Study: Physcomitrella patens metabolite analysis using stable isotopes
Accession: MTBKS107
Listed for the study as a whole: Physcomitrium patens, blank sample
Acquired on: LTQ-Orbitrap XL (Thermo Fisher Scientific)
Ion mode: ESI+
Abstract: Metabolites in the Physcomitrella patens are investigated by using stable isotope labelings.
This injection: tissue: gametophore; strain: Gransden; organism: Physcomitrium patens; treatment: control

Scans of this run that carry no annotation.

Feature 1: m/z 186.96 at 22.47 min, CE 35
145.99:100 115.00:28 124.99:25 143.08:21 96.99:16 163.89:9 129.06:9 169.18:6 142.29:3 88.14:3 168.36:2 109.21:1 77.22:1 135.96:1

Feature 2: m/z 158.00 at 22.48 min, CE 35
117.00:100 107.04:26 114.11:1

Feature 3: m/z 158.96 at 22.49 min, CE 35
97.03:100 115.09:20 117.02:12 118.07:12 128.98:8 107.13:4 101.09:3 114.28:2 137.87:2 131.13:2 141.06:2 108.04:1 99.13:1 113.07:1

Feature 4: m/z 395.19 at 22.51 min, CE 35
376.68:100 230.90:22 249.10:17 375.73:11 248.49:8 358.80:5 129.23:4 127.09:3 147.13:1 341.07:1 146.29:1 384.56:1

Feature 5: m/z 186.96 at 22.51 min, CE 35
145.97:100 115.07:32 124.97:27 142.92:24 97.04:17 129.02:12 163.94:7 169.12:7 88.14:3 135.95:1 109.22:1

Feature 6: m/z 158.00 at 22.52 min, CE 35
116.99:100 107.01:25 114.13:1

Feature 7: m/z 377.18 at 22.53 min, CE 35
249.00:100 230.88:98 359.08:72 127.04:46 129.21:41 358.42:36 317.17:26 247.94:19 340.88:19 318.23:17 302.11:16 359.92:15 353.70:13 340.17:13 128.48:10 295.44:9 145.04:9 283.53:9 367.48:8 255.13:8 245.08:8 309.95:7 316.04:7 314.19:7 331.89:7 313.16:6 193.57:6 368.86:6 336.17:6 201.22:6 157.16:6 197.33:5 341.51:5 159.16:5 348.00:5 226.50:5

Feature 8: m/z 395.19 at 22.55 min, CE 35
376.84:100 376.02:31 248.95:30 230.93:27 358.74:6 129.22:4 341.05:3 127.14:2 333.25:2 147.11:1

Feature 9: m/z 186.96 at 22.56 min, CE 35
146.03:100 115.00:31 125.06:24 143.11:18 97.12:17 163.94:10 129.08:9 169.18:5 142.45:5 88.14:3 109.20:2 135.94:2 141.11:1 159.09:1

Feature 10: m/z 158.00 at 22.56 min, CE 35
117.01:100 107.03:24 114.11:1

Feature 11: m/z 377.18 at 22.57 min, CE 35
231.03:100 249.18:51 359.10:43 129.07:38 317.18:36 354.58:20 248.47:20 358.41:18 330.98:17 126.97:17 175.05:15 299.45:10 315.31:10 145.20:10 313.53:10 341.22:9 335.76:9 233.19:9 367.52:9 307.79:8 368.30:8 360.61:7 355.86:7 271.13:7 332.99:6 204.06:6 187.14:6 362.84:5 242.30:5 221.39:5 349.65:5 293.45:5 209.11:5 297.23:5 226.04:4 264.98:4

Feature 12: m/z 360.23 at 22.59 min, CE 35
273.18:100 188.15:79 159.14:52 231.12:47 205.10:39 255.16:27 187.18:26 185.12:22 132.13:22 274.15:18 256.23:16 130.18:12 301.32:10 189.19:10 146.21:8 160.11:7 232.11:7 300.72:5 170.20:5 186.25:4 206.17:4 314.32:4 284.12:4 118.12:3 169.16:3 283.20:3 341.20:2 124.23:2 257.23:2 114.20:2 228.31:2 213.19:2 195.00:2 144.29:2 302.20:2 133.19:2

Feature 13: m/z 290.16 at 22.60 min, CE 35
234.09:100

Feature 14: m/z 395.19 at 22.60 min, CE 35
376.47:100 377.10:57 248.96:43 375.82:29 231.14:24 359.27:11 386.28:11 129.13:9 147.08:8 230.52:8 358.27:7 363.06:5 372.49:4 127.16:3 351.30:3 378.27:3 330.48:3 212.93:2 385.07:2 332.44:2 346.34:2 350.16:2 352.11:2 356.39:2 203.20:2 321.90:2 146.01:2 333.15:2 386.89:2 379.21:2 367.26:2 271.01:1 340.91:1 284.26:1 335.15:1 363.68:1

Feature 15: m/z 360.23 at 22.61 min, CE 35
273.19:100 188.15:76 159.13:56 231.10:55 205.04:40 187.19:28 255.21:26 185.08:23 132.09:20 274.26:18 301.10:15 256.16:14 130.11:12 189.20:9 160.19:7 232.14:7 146.21:7 206.18:5 170.10:4 283.13:4 186.27:4 302.18:4 114.14:3 169.18:3 118.21:3 314.22:3 124.11:3 284.16:3 257.24:2 133.18:2 213.16:2 195.13:2 117.15:2 144.12:2 167.18:1 196.12:1

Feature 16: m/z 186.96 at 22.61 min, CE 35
145.95:100 115.05:32 125.09:25 143.04:19 97.02:16 129.05:9 164.03:9 169.05:8 88.20:3 142.36:2 135.98:2 109.20:2 159.24:2

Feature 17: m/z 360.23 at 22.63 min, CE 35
273.14:100 188.14:84 159.14:60 231.10:55 205.13:40 187.19:33 255.14:30 185.13:26 132.13:21 256.16:17 274.21:17 301.16:15 130.10:14 146.13:11 189.09:9 160.15:9 232.20:8 170.21:5 283.10:5 169.04:5 206.18:5 186.10:4 114.13:4 314.18:3 213.17:3 118.18:3 302.21:3 124.18:3 195.09:3 203.18:2 133.27:2 184.25:2 284.15:2 210.24:2 131.09:2 257.33:2

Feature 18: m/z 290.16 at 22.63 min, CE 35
234.06:100

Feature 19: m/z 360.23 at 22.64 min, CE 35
273.22:100 188.15:74 231.11:54 159.12:53 205.05:37 187.34:36 274.18:30 255.17:25 185.10:25 132.18:20 256.18:19 189.20:18 301.15:15 160.21:14 232.14:14 130.16:11 206.17:8 146.14:7 186.17:6 302.24:5 257.25:5 169.17:4 284.27:4 170.17:4 283.19:4 118.23:4 114.22:3 124.25:3 133.21:3 314.10:3 213.19:2 131.13:2 196.23:2 144.17:2 142.13:2 315.27:2

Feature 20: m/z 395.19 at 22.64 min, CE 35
376.22:100 376.87:90 249.12:50 230.94:34 248.51:27 386.21:12 146.98:12 358.92:9 385.49:8 129.15:7 127.02:6 377.60:6 340.95:5 372.41:5 386.91:5 333.26:4 353.83:4 308.12:3 145.14:3 348.79:3 358.04:3 363.35:3 213.02:2 323.10:2 271.25:1 325.03:1 331.84:1 297.30:1 244.38:1 351.32:1 226.27:1 220.25:1 314.15:1 163.14:1 232.40:1

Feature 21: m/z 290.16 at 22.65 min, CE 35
235.17:100 234.09:42 273.03:5

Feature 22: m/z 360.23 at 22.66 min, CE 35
273.12:100 188.10:81 159.12:55 231.11:54 205.07:39 187.23:31 255.18:28 185.06:24 132.16:21 256.14:19 274.21:18 301.23:15 130.18:13 189.17:10 160.18:8 146.11:8 232.11:7 206.10:7 169.25:5 314.30:4 213.04:4 118.25:4 114.21:4 170.23:3 284.13:3 124.14:3 302.22:2 133.23:2 257.14:2 195.12:2 229.27:2 144.13:2 186.19:2 203.13:2 215.20:2 199.04:2

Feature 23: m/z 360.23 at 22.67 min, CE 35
273.20:100 188.14:81 159.14:51 231.07:49 205.04:38 255.21:27 187.15:24 185.09:22 274.19:20 132.16:18 256.22:15 301.13:14 189.15:12 130.16:12 160.15:9 232.24:9 146.11:6 206.16:6 186.27:5 283.14:4 170.17:4 302.22:4 314.18:4 169.19:3 284.21:3 118.19:3 114.20:3 124.17:3 257.17:2 133.17:2 144.22:2 195.04:2 131.12:2 117.10:2 167.16:1 203.16:1

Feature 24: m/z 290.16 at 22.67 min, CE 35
234.09:100

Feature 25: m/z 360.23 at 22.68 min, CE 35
274.22:100 189.13:83 188.15:73 275.19:65 159.15:53 206.07:45 232.15:45 160.16:43 273.31:33 256.26:31 190.20:28 187.09:26 257.18:25 233.23:23 205.10:22 231.08:21 185.17:19 207.21:18 186.18:17 132.15:17 303.18:15 133.24:15 302.26:15 130.17:12 255.33:11 131.20:11 147.18:8 146.20:8 170.20:7 161.23:7 258.32:5 301.50:5 315.16:4 285.22:4 204.47:4 352.94:4

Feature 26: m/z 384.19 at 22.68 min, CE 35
366.88:100 348.67:85 231.01:33 366.25:26 330.88:21 249.08:6 330.27:5 213.02:3 226.89:2 127.11:2 313.19:1 248.48:1

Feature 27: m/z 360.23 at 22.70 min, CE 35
273.17:100 188.16:81 159.12:59 231.09:45 205.07:34 255.10:29 187.16:25 185.18:24 132.22:19 256.15:18 274.17:17 301.24:13 130.21:10 189.08:10 160.19:7 146.02:7 232.17:6 284.16:6 118.10:5 314.26:5 283.18:4 206.07:4 186.24:4 124.21:4 195.09:3 169.16:3 114.20:3 302.17:3 212.88:3 170.11:3 257.26:3 131.57:2 144.23:2 133.23:2 237.53:2 142.06:2

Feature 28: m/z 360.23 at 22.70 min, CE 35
273.21:100 188.17:69 159.18:52 231.10:47 205.10:40 187.20:29 255.14:22 274.20:22 185.14:20 132.21:19 256.21:15 301.12:14 189.08:13 130.13:12 232.11:9 160.25:9 146.15:6 206.18:5 170.22:5 186.20:4 118.22:4 302.16:4 284.14:3 283.17:3 124.17:3 114.20:3 314.17:3 133.16:3 169.04:3 257.20:3 131.23:2 144.19:2 195.07:2 117.17:2 203.18:1 213.16:1

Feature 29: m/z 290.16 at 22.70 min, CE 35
234.07:100

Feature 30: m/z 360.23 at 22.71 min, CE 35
274.17:100 188.12:73 275.25:73 189.15:71 232.12:58 159.08:52 160.14:48 273.32:46 206.12:37 190.17:30 233.22:28 187.23:27 231.03:27 257.14:26 256.17:26 205.13:22 186.16:20 132.16:18 207.19:16 302.15:16 133.20:16 255.30:16 303.15:14 185.14:14 161.17:11 130.21:11 258.28:11 131.15:9 170.20:6 146.27:5 285.10:5 204.37:5 147.21:4 315.22:4 301.15:4 284.20:4

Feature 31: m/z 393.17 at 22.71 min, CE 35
374.31:100 375.03:76 144.94:62 271.15:32 174.14:23 215.08:19 127.13:18 357.01:16 330.09:16 315.19:13 173.13:12 149.14:10 229.24:9 346.25:8 178.26:8 272.21:8 287.19:6 331.18:5 244.14:5 150.20:5 213.17:5 146.19:5 191.14:4 219.21:4 216.14:4 339.06:4 187.11:3 231.08:3 347.14:3 230.19:3 383.74:3 348.44:2 333.14:2 245.04:2 202.12:2 192.21:2

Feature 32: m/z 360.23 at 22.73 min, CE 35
273.13:100 188.13:93 159.10:59 231.10:53 205.17:43 255.23:33 187.20:33 185.11:24 132.15:19 274.25:18 256.23:16 301.12:16 130.16:16 189.19:10 146.10:8 160.24:7 232.21:6 206.24:5 118.06:5 283.18:4 169.25:4 314.01:4 170.19:4 114.27:3 284.10:3 144.12:3 195.07:3 124.25:3 186.15:2 265.25:2 167.20:2 302.25:2 117.03:2 210.24:2 196.07:2 131.15:2

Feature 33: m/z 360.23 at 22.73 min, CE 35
273.17:100 188.10:83 159.16:54 231.07:51 205.06:39 274.25:28 255.17:25 185.10:24 187.14:24 132.21:19 256.15:17 301.13:16 189.14:14 130.14:13 232.14:11 160.16:10 206.19:8 146.12:7 186.31:5 302.15:5 170.17:5 283.14:4 257.13:4 284.30:3 124.21:3 118.10:3 114.12:3 169.19:3 314.18:3 131.31:3 133.16:2 144.27:2 195.13:2 213.12:2 199.21:2 117.24:1

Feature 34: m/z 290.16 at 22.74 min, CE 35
234.10:100

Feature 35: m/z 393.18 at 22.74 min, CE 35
375.07:100 145.06:92 374.36:71 126.99:30 357.09:26 271.17:22 174.23:12 215.17:9 330.15:8 248.86:7 315.13:7 339.00:7 213.06:6 148.99:6 346.26:6 173.10:5 356.40:5 231.18:5 272.18:5 229.21:5 178.29:4 331.04:4 287.28:3 186.93:3 191.19:3 150.10:2 383.95:2 146.13:2 219.15:2 364.18:2 279.93:2 167.06:2 202.05:2 253.13:2 175.15:2 230.17:2

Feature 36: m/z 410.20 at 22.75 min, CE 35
393.01:100 392.41:29 374.88:7 145.06:4 356.96:3 391.43:2

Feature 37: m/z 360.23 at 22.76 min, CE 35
273.20:100 188.17:73 159.15:55 231.05:53 205.07:39 187.36:36 255.18:26 185.07:24 274.28:18 132.20:16 301.12:15 256.26:13 130.21:11 189.10:9 160.22:8 146.19:7 170.21:7 232.19:6 206.18:5 283.23:5 314.25:4 169.16:4 284.18:4 186.20:3 213.39:3 114.23:3 118.24:3 144.22:3 302.09:3 195.14:3 124.23:2 142.16:2 315.41:2 133.36:2 238.18:2 196.07:2

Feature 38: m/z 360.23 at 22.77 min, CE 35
273.18:100 188.15:81 159.15:53 231.11:51 205.07:38 255.17:26 187.18:24 185.09:22 132.19:18 301.14:16 256.20:15 274.27:15 130.13:11 189.16:9 160.15:7 232.20:6 146.17:6 186.40:5 206.20:4 283.15:4 170.15:4 314.17:3 169.17:3 114.15:3 118.15:3 302.27:3 284.21:2 124.13:2 195.15:2 257.27:2 131.42:2 213.18:2 144.16:2 133.19:2 117.17:2 203.13:1

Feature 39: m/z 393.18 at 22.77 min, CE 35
375.05:100 145.03:81 374.31:38 127.11:25 357.12:19 271.13:11 249.02:8 174.14:5 315.15:5 356.44:5 231.10:5 331.05:4 213.16:4 330.16:4 215.18:4 149.14:4 339.06:3 173.21:3 229.24:3 346.27:3 272.28:3 150.11:3 178.24:2 186.95:2 253.03:2 287.15:2 280.24:1 383.78:1 146.27:1 219.07:1 230.08:1 279.23:1 313.19:1 191.17:1

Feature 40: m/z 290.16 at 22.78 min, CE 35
234.08:100
